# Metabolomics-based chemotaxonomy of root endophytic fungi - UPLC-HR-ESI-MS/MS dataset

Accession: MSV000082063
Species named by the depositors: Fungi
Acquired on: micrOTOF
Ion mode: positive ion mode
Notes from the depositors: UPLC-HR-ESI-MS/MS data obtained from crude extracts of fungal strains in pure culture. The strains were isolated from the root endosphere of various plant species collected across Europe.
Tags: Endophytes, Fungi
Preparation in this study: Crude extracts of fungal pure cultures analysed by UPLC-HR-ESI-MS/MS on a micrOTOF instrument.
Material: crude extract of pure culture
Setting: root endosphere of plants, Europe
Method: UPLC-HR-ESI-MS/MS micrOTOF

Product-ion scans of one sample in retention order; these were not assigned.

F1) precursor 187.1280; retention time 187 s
144.079; 22 | 131.047; 23 | 118.060; 19 | 117.047; 22 | 115.050; 19 | 109.100; 87 | 109.060; 16 | 107.086; 50 | 105.065; 100 | 105.032; 16 | 102.130; 19 | 99.098; 18 | 95.093; 15 | 95.087; 17

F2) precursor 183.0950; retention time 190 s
119.097; 43 | 119.090; 81 | 119.083; 83 | 119.076; 45 | 117.068; 53 | 117.061; 54 | 105.065; 47 | 105.058; 37 | 104.058; 50 | 104.052; 41 | 99.054; 46 | 99.048; 92 | 99.041; 100 | 99.035; 59

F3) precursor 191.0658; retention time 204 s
176.042; 36 | 148.008; 68 | 133.025; 50 | 125.097; 21 | 117.068; 41 | 110.104; 88 | 107.099; 68 | 107.047; 23 | 105.065; 100

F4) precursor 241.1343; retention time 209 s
186.073; 28 | 186.065; 32 | 119.083; 43 | 119.076; 47 | 103.128; 30 | 102.137; 40 | 102.130; 81 | 102.124; 100 | 102.118; 60 | 99.048; 43 | 99.041; 65 | 99.035; 51 | 95.087; 25 | 95.081; 32

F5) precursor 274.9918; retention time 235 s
201.074; 62 | 192.020; 77 | 192.011; 66 | 135.003; 66 | 125.097; 68 | 125.089; 100 | 125.082; 77 | 117.068; 68 | 117.061; 68 | 105.065; 60 | 102.124; 60 | 100.927; 96 | 100.921; 83 | 95.093; 74

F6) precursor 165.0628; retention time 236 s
121.108; 54 | 121.101; 43 | 107.060; 38 | 107.053; 48 | 105.071; 63 | 105.065; 68 | 97.073; 32 | 96.062; 36 | 96.056; 75 | 96.049; 70 | 95.056; 71 | 95.050; 100 | 95.044; 83 | 95.037; 32

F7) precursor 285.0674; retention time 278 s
270.067; 45 | 270.056; 62 | 270.046; 90 | 270.035; 94 | 270.025; 59 | 242.068; 53 | 242.058; 100 | 242.049; 89 | 155.020; 41 | 147.113; 41 | 123.115; 49 | 123.108; 40 | 121.094; 42 | 107.086; 39

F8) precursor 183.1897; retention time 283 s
147.036; 51 | 123.080; 49 | 123.010; 46 | 121.101; 46 | 106.070; 64 | 106.063; 100 | 106.057; 70 | 102.130; 55 | 102.124; 76 | 102.117; 61 | 99.041; 51 | 95.081; 63 | 95.075; 57 | 95.068; 46

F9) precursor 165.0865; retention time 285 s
128.062; 59 | 125.139; 26 | 125.097; 26 | 115.056; 48 | 111.025; 65 | 105.045; 33 | 95.112; 28 | 95.106; 72 | 95.099; 100 | 95.093; 65

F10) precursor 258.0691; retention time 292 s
244.039; 41 | 243.048; 100 | 242.058; 23 | 242.029; 20 | 214.038; 45 | 196.980; 24 | 155.060; 17 | 121.101; 30 | 114.988; 20 | 105.065; 32 | 105.039; 18 | 97.976; 16 | 97.970; 20 | 97.963; 20

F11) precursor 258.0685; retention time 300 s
244.029; 50 | 241.042; 45 | 214.112; 31 | 213.054; 100 | 185.052; 73 | 163.004; 32 | 129.063; 35 | 112.038; 48 | 105.065; 28 | 97.963; 51 | 97.957; 44 | 95.093; 44 | 95.087; 59 | 95.081; 39

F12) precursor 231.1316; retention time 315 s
133.098; 87 | 133.091; 67 | 128.062; 73 | 128.055; 67 | 121.094; 60 | 119.090; 63 | 119.083; 98 | 119.076; 88 | 107.086; 58 | 107.080; 66 | 105.065; 85 | 105.058; 64 | 95.093; 88 | 95.087; 100

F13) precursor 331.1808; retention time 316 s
301.149; 17 | 232.133; 34 | 231.128; 73 | 229.124; 21 | 213.110; 57 | 187.106; 100 | 185.122; 19 | 171.113; 42 | 165.086; 35 | 150.094; 23 | 149.077; 22 | 121.094; 26 | 109.027; 23 | 107.086; 28

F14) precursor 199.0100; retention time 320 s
142.013; 43 | 142.005; 39 | 133.105; 57 | 133.098; 100 | 133.091; 78 | 131.033; 51 | 131.025; 40 | 115.056; 36 | 111.039; 41 | 104.058; 36 | 99.054; 34 | 99.048; 49 | 99.022; 47 | 99.016; 43

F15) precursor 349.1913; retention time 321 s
231.128; 100 | 201.119; 55 | 187.106; 63 | 181.117; 26 | 171.113; 48 | 165.086; 40 | 133.105; 25 | 129.070; 23 | 127.079; 31 | 109.034; 63 | 101.010; 28 | 98.984; 30 | 98.978; 43 | 98.972; 28

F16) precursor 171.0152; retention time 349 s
155.883; 16 | 114.084; 49 | 111.046; 39 | 106.070; 22 | 105.071; 100

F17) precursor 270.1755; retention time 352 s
235.990; 59 | 228.096; 72 | 191.044; 50 | 171.080; 56 | 169.034; 69 | 149.053; 59 | 139.077; 56 | 133.105; 100 | 125.118; 56 | 121.094; 65 | 105.058; 63 | 102.124; 54 | 97.067; 85 | 97.060; 85

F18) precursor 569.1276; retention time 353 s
411.763; 50 | 411.686; 59 | 411.660; 100 | 341.017; 33 | 341.006; 26 | 281.968; 20 | 268.035; 21 | 235.035; 18 | 232.065; 24 | 232.056; 22 | 162.874; 18 | 153.050; 19 | 150.071; 27 | 150.063; 29

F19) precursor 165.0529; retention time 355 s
131.083; 33 | 128.055; 30 | 120.076; 71 | 111.039; 100 | 105.065; 69 | 103.050; 55

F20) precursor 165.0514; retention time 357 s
161.071; 36 | 130.075; 29 | 111.039; 100 | 107.086; 47 | 105.065; 37 | 103.057; 43 | 95.087; 27 | 95.081; 39 | 95.075; 25

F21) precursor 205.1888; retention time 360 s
190.983; 26 | 123.123; 62 | 123.115; 100 | 123.108; 73 | 121.101; 30 | 121.094; 35 | 107.093; 54 | 107.086; 87 | 107.080; 90 | 107.073; 48 | 95.093; 44 | 95.087; 51 | 95.081; 51 | 95.075; 35

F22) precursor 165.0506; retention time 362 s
155.899; 26 | 111.046; 65 | 111.039; 68 | 111.032; 29 | 109.067; 61 | 109.060; 100 | 109.054; 77 | 96.006; 55 | 96.000; 77 | 95.993; 48 | 95.068; 29 | 95.062; 81 | 95.056; 94 | 95.050; 45

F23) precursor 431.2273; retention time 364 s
411.763; 43 | 411.686; 68 | 411.660; 100 | 271.101; 30 | 271.090; 36 | 271.080; 26 | 215.145; 26 | 203.024; 39 | 203.015; 26 | 199.008; 27 | 173.013; 31 | 167.067; 26 | 137.091; 26 | 137.084; 26

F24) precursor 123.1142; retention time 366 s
103.618; 100 | 103.612; 100

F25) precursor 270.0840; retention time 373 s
227.090; 79 | 227.081; 70 | 227.071; 81 | 220.092; 83 | 205.120; 100 | 205.111; 98 | 193.024; 68 | 142.157; 74 | 138.075; 70 | 109.107; 74 | 109.100; 72 | 102.034; 70 | 96.087; 87 | 96.080; 70

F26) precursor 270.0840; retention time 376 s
244.992; 48 | 244.982; 53 | 147.006; 48 | 135.113; 45 | 135.106; 49 | 107.106; 51 | 107.099; 52 | 107.093; 47 | 102.130; 47 | 102.124; 84 | 102.117; 75 | 95.056; 69 | 95.050; 100 | 95.044; 55

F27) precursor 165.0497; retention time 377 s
163.052; 40 | 163.044; 50 | 147.060; 63 | 147.052; 100 | 147.044; 67 | 134.001; 47 | 133.993; 87 | 133.986; 63

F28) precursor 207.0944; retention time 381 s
169.034; 32 | 154.073; 15 | 138.112; 33 | 123.115; 42 | 121.101; 71 | 119.090; 20 | 109.100; 39 | 109.087; 39 | 107.086; 100 | 105.039; 29

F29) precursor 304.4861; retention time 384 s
195.015; 52 | 165.062; 57 | 165.053; 67 | 159.103; 72 | 159.095; 52 | 150.079; 53 | 150.071; 59 | 149.061; 62 | 147.044; 60 | 144.026; 52 | 131.083; 100 | 131.076; 91 | 119.048; 48 | 116.053; 50

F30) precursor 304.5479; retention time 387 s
163.093; 15 | 163.085; 47 | 163.077; 91 | 163.069; 100 | 163.060; 62 | 163.052; 24 | 149.069; 28 | 149.061; 47 | 149.053; 42 | 149.046; 21 | 119.083; 15 | 99.079; 16 | 95.087; 20 | 95.081; 24

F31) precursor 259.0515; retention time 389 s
259.055; 55 | 244.039; 48 | 244.029; 55 | 244.019; 40 | 215.061; 51 | 215.052; 59 | 215.042; 62 | 215.033; 60 | 215.024; 59 | 123.115; 42 | 107.086; 48 | 95.087; 70 | 95.081; 100 | 95.075; 65

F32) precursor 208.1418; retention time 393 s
180.929; 46 | 167.050; 58 | 167.042; 48 | 135.076; 58 | 133.098; 84 | 133.091; 84 | 115.070; 45 | 115.063; 45 | 105.071; 82 | 105.065; 100 | 105.058; 54 | 97.060; 52 | 95.081; 49 | 95.050; 54

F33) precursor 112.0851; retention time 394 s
97.957; 100

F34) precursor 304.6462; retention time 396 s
289.029; 20 | 289.018; 32 | 289.007; 27 | 165.070; 19 | 165.062; 54 | 165.053; 100 | 165.045; 96 | 165.037; 44 | 163.028; 18 | 129.070; 18 | 129.063; 17 | 117.068; 22 | 117.061; 20 | 109.107; 17

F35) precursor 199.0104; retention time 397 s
196.998; 62 | 143.006; 88 | 130.082; 76 | 123.892; 86 | 100.966; 57 | 100.959; 100 | 100.953; 76 | 100.927; 40 | 97.054; 50 | 97.048; 74 | 97.042; 45

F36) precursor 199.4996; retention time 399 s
161.055; 57 | 161.047; 49 | 141.038; 43 | 136.082; 51 | 116.985; 38 | 116.979; 54 | 115.009; 41 | 109.107; 48 | 109.100; 54 | 99.048; 74 | 99.041; 100 | 99.035; 62 | 98.051; 51 | 98.045; 36

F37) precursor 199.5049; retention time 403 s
169.051; 57 | 169.043; 57 | 141.016; 60 | 141.008; 77 | 141.000; 77 | 140.985; 53 | 140.978; 73 | 140.970; 53 | 133.061; 57 | 127.029; 53 | 119.083; 52 | 113.022; 65 | 105.071; 90 | 105.065; 100

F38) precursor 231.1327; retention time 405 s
172.095; 46 | 172.087; 71 | 172.078; 52 | 166.985; 55 | 144.086; 59 | 133.113; 77 | 133.105; 100 | 133.098; 75 | 122.068; 50 | 119.979; 48 | 115.951; 48 | 95.075; 52 | 95.062; 52 | 95.056; 50

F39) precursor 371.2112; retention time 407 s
205.084; 23 | 197.033; 22 | 165.070; 24 | 165.062; 65 | 165.053; 100 | 165.045; 98 | 165.037; 59 | 165.029; 22 | 163.052; 29 | 163.044; 36 | 163.036; 45 | 163.028; 37 | 137.062; 21 | 137.054; 20

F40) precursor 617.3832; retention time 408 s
557.073; 39 | 557.058; 49 | 493.155; 37 | 411.763; 43 | 411.685; 86 | 411.660; 100 | 393.061; 36 | 393.049; 48 | 371.042; 44 | 368.075; 42 | 342.074; 37 | 305.041; 38 | 173.004; 43 | 172.996; 36

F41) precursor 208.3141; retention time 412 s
133.076; 76 | 133.069; 85 | 125.068; 88 | 125.061; 73 | 123.073; 71 | 121.066; 80 | 102.047; 80 | 102.040; 83 | 96.087; 76 | 96.080; 68 | 95.081; 85 | 95.075; 73 | 95.050; 100 | 95.044; 90

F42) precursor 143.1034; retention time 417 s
109.067; 85 | 109.060; 100

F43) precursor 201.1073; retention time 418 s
153.010; 42 | 141.008; 84 | 125.004; 47 | 123.003; 75 | 111.046; 100 | 109.067; 33 | 101.068; 28 | 101.061; 53 | 101.055; 51 | 95.050; 40 | 95.044; 44

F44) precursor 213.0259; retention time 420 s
211.001; 50 | 155.123; 41 | 154.988; 29 | 136.008; 32 | 129.988; 34 | 127.000; 41 | 109.060; 39 | 107.093; 49 | 107.073; 41 | 106.083; 50 | 105.065; 100 | 96.056; 30 | 96.049; 34

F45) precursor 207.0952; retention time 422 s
119.097; 44 | 119.090; 72 | 119.083; 100 | 119.076; 73 | 117.075; 40 | 117.068; 46 | 107.053; 74 | 107.047; 98 | 107.040; 58 | 105.078; 46 | 105.071; 60 | 103.057; 43 | 103.050; 47 | 95.081; 42

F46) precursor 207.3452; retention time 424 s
165.070; 45 | 165.037; 45 | 147.083; 46 | 138.105; 42 | 137.091; 78 | 135.039; 100 | 122.068; 57 | 121.101; 74 | 119.083; 66 | 109.073; 46 | 107.079; 60 | 105.065; 91 | 95.087; 40 | 95.044; 45

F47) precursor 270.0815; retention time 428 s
221.082; 65 | 202.039; 69 | 199.008; 92 | 198.999; 65 | 184.112; 62 | 161.088; 56 | 154.073; 56 | 153.073; 85 | 153.065; 90 | 143.082; 56 | 123.080; 100 | 123.073; 79 | 110.104; 62 | 109.100; 54

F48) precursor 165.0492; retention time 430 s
147.036; 40 | 144.079; 37 | 125.054; 21 | 111.046; 100 | 105.065; 35 | 105.039; 24

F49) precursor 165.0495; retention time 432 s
120.076; 88 | 109.060; 62 | 108.028; 94 | 107.040; 88 | 103.057; 76 | 95.081; 38 | 95.056; 85 | 95.050; 100 | 95.044; 56

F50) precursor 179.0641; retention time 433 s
155.899; 16 | 118.046; 32 | 117.061; 28 | 109.120; 21 | 108.054; 36 | 107.079; 80 | 105.065; 41 | 102.947; 36 | 102.130; 100 | 102.098; 40

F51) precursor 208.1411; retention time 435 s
205.120; 69 | 141.068; 60 | 141.061; 60 | 129.019; 71 | 129.012; 80 | 124.111; 71 | 124.104; 100 | 124.097; 71 | 107.086; 69 | 99.079; 77 | 99.073; 60 | 95.075; 63 | 95.068; 89 | 95.044; 60

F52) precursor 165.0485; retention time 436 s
163.004; 31 | 135.032; 19 | 121.052; 45 | 111.039; 100 | 109.067; 29 | 103.050; 35

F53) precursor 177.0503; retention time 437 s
134.030; 47 | 133.098; 83 | 125.153; 67 | 122.061; 43 | 121.052; 60 | 119.083; 83 | 109.060; 100 | 107.040; 60

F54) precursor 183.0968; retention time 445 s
165.078; 80 | 141.068; 60 | 126.964; 94 | 115.971; 89 | 109.060; 71 | 102.124; 100 | 99.048; 49 | 99.041; 77 | 99.035; 60

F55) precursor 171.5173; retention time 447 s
129.077; 42 | 129.070; 92 | 129.063; 100 | 129.055; 38 | 125.096; 50 | 114.091; 96 | 114.084; 100 | 114.078; 50

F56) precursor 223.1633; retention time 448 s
188.167; 51 | 188.158; 70 | 188.150; 47 | 147.113; 46 | 124.083; 42 | 121.094; 47 | 118.039; 46 | 105.071; 80 | 105.065; 100 | 105.058; 70 | 99.079; 41 | 98.965; 39 | 98.959; 58 | 96.080; 39

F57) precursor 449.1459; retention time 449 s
411.763; 38 | 411.685; 65 | 411.660; 69 | 269.014; 34 | 203.006; 38 | 201.020; 48 | 201.011; 70 | 201.002; 47 | 199.017; 65 | 199.008; 100 | 198.999; 74 | 97.067; 38 | 97.060; 49 | 97.054; 43

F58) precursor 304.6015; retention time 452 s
278.015; 41 | 266.105; 41 | 263.026; 72 | 263.016; 100 | 263.006; 51 | 231.012; 69 | 231.002; 74 | 182.058; 41 | 165.045; 39 | 165.037; 45 | 148.070; 39 | 148.062; 50 | 111.119; 45 | 107.099; 41

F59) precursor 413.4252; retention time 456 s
411.763; 71 | 411.685; 79 | 411.660; 67 | 319.961; 41 | 237.035; 42 | 216.049; 33 | 201.011; 100 | 166.050; 43 | 165.053; 65 | 145.095; 32 | 134.833; 34 | 121.066; 39 | 119.076; 55 | 109.093; 42

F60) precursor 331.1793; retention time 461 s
331.179; 46 | 258.116; 26 | 231.128; 100 | 211.103; 25 | 188.106; 24 | 187.106; 75 | 184.103; 31 | 183.096; 92 | 166.083; 30 | 165.086; 84 | 149.092; 27 | 121.094; 28 | 119.083; 34 | 109.027; 78

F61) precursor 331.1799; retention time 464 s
201.083; 26 | 197.015; 32 | 165.086; 77 | 165.045; 100 | 163.068; 31 | 163.036; 33 | 159.119; 46 | 153.010; 27 | 145.095; 28 | 121.101; 34 | 120.069; 28 | 113.089; 26 | 105.065; 64 | 97.060; 27

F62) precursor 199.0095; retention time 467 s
113.008; 45 | 111.019; 66 | 111.012; 100 | 111.005; 79 | 107.047; 63 | 105.071; 61 | 105.065; 82 | 105.058; 55 | 98.997; 50 | 98.991; 79 | 98.984; 87 | 98.978; 47 | 95.087; 50 | 95.081; 50

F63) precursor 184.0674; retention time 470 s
116.965; 28 | 116.060; 49 | 105.071; 67 | 103.050; 46 | 102.124; 100 | 99.041; 30 | 99.035; 23

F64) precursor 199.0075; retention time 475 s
196.989; 84 | 143.021; 55 | 141.000; 83 | 121.059; 100 | 113.962; 47 | 113.029; 66 | 111.032; 45 | 109.027; 44 | 107.047; 45 | 106.037; 52 | 97.982; 33 | 97.976; 44 | 95.050; 41 | 95.044; 45

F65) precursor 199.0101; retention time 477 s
168.993; 26 | 156.081; 31 | 141.000; 50 | 133.105; 28 | 129.944; 25 | 128.004; 31 | 127.007; 27 | 118.080; 25 | 115.056; 27 | 113.015; 100 | 108.054; 25 | 107.086; 20 | 98.997; 22 | 97.963; 25

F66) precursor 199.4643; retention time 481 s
196.997; 46 | 186.047; 46 | 168.078; 63 | 168.070; 100 | 168.061; 81 | 145.049; 54 | 145.041; 53 | 134.060; 44 | 119.090; 44 | 119.083; 49 | 113.015; 76 | 113.008; 73 | 107.093; 47 | 97.970; 51

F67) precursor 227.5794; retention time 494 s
171.130; 29 | 171.122; 59 | 171.113; 74 | 171.105; 62 | 171.097; 38 | 171.088; 16 | 156.105; 36 | 156.097; 76 | 156.089; 100 | 156.081; 80 | 156.074; 34 | 96.062; 16 | 96.056; 26 | 96.049; 18

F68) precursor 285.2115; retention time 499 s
243.206; 71 | 227.167; 56 | 185.130; 56 | 171.105; 56 | 159.111; 100 | 159.079; 56 | 145.094; 65 | 121.101; 68 | 121.059; 89 | 119.083; 94 | 107.086; 66 | 105.065; 56 | 95.050; 69 | 95.044; 71

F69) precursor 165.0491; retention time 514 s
163.036; 53 | 155.947; 14 | 111.039; 100 | 107.040; 51 | 103.057; 61

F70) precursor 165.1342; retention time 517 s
163.036; 38 | 117.013; 73 | 112.105; 42 | 111.039; 100 | 108.068; 62 | 105.045; 69

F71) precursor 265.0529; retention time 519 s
222.018; 44 | 222.008; 62 | 163.028; 51 | 158.111; 43 | 145.102; 41 | 145.003; 49 | 144.995; 41 | 120.083; 52 | 120.076; 100 | 120.069; 83 | 105.065; 51 | 105.058; 46 | 98.984; 78 | 98.978; 70

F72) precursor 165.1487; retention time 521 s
163.028; 100 | 117.061; 23 | 107.047; 69 | 106.037; 18 | 105.052; 22 | 98.083; 20 | 98.077; 33 | 98.070; 23 | 95.050; 14 | 95.044; 28 | 95.037; 23

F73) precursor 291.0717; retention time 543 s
265.960; 82 | 250.962; 59 | 244.009; 79 | 213.082; 79 | 205.193; 82 | 196.997; 74 | 163.141; 71 | 159.111; 91 | 154.017; 76 | 123.073; 65 | 121.059; 79 | 119.083; 94 | 115.957; 100 | 107.086; 94

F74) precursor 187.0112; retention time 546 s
155.075; 18 | 129.959; 33 | 121.059; 44 | 113.008; 46 | 102.124; 100 | 101.074; 22 | 101.068; 56 | 101.061; 72 | 101.055; 55 | 101.048; 27 | 98.946; 23 | 98.940; 22

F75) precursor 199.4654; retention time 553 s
196.997; 43 | 171.014; 28 | 169.001; 25 | 155.012; 17 | 142.998; 22 | 141.008; 100 | 133.017; 26 | 127.022; 17 | 115.009; 18 | 113.015; 74 | 105.065; 19 | 105.032; 16 | 95.044; 17 | 95.037; 16

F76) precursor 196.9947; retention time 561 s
165.061; 86 | 134.060; 68 | 119.014; 82 | 110.972; 50 | 107.014; 100 | 99.003; 46 | 98.997; 75 | 98.991; 54

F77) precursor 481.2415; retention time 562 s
427.123; 43 | 427.110; 43 | 411.763; 64 | 411.685; 100 | 411.660; 100 | 272.043; 40 | 166.067; 33 | 166.058; 43 | 165.061; 58 | 165.053; 77 | 165.045; 50 | 125.025; 37 | 97.066; 37 | 97.060; 44

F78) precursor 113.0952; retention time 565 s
113.339; 100 | 113.333; 100

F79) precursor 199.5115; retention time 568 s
196.989; 38 | 169.001; 42 | 141.008; 100 | 140.978; 41 | 127.007; 41 | 125.011; 42 | 114.084; 38 | 113.015; 82 | 112.954; 38 | 105.071; 56 | 96.037; 35 | 96.031; 32 | 95.044; 42 | 95.037; 36

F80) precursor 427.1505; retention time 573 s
411.763; 60 | 411.685; 62 | 411.660; 55 | 216.096; 25 | 215.024; 47 | 201.011; 72 | 200.903; 24 | 200.049; 22 | 200.004; 57 | 199.008; 100 | 181.117; 23 | 175.107; 21 | 121.094; 36 | 107.079; 24

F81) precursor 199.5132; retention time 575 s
197.997; 28 | 196.989; 100 | 178.986; 30 | 143.006; 31 | 141.000; 36 | 133.054; 23 | 133.025; 21 | 127.007; 25 | 115.009; 32 | 113.008; 80 | 107.047; 73 | 105.032; 46

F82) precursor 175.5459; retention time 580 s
155.899; 26 | 120.048; 26 | 119.090; 29 | 119.083; 81 | 119.076; 100 | 119.069; 58 | 96.056; 45 | 96.049; 87 | 96.043; 87 | 96.037; 35

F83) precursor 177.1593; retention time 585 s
141.031; 39 | 132.074; 61 | 130.053; 61 | 118.066; 100

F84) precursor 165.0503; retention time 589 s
152.085; 36 | 111.072; 15 | 111.045; 100 | 95.050; 14

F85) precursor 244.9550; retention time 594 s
225.037; 30 | 201.011; 31 | 184.957; 43 | 184.949; 30 | 121.108; 45 | 121.101; 88 | 121.094; 100 | 121.087; 52 | 120.083; 33 | 110.124; 44 | 109.067; 30 | 109.060; 34 | 102.130; 37 | 97.963; 41

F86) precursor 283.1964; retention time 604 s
225.161; 37 | 172.112; 53 | 149.092; 45 | 149.014; 100 | 128.998; 62 | 126.957; 28 | 123.115; 40 | 116.053; 45 | 109.060; 47 | 99.047; 25 | 99.041; 38 | 99.035; 23

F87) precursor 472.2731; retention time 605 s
411.763; 68 | 411.685; 100 | 411.660; 81 | 161.128; 66 | 161.120; 65 | 155.147; 46 | 155.139; 50 | 137.129; 73 | 137.121; 66 | 133.098; 43 | 133.091; 52 | 133.083; 40 | 95.087; 63 | 95.081; 66

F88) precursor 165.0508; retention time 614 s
111.052; 63 | 111.045; 100 | 111.039; 67 | 110.037; 40 | 110.031; 90 | 110.024; 83 | 110.017; 33

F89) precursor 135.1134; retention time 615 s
108.702; 74 | 108.696; 100 | 108.689; 68

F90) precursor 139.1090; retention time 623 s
125.111; 100

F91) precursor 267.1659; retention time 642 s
250.188; 28 | 250.178; 28 | 249.175; 30 | 249.165; 69 | 249.155; 100 | 249.145; 86 | 249.135; 43 | 234.150; 34 | 234.140; 55 | 234.131; 50 | 157.106; 36 | 157.098; 55 | 157.091; 43 | 98.965; 27
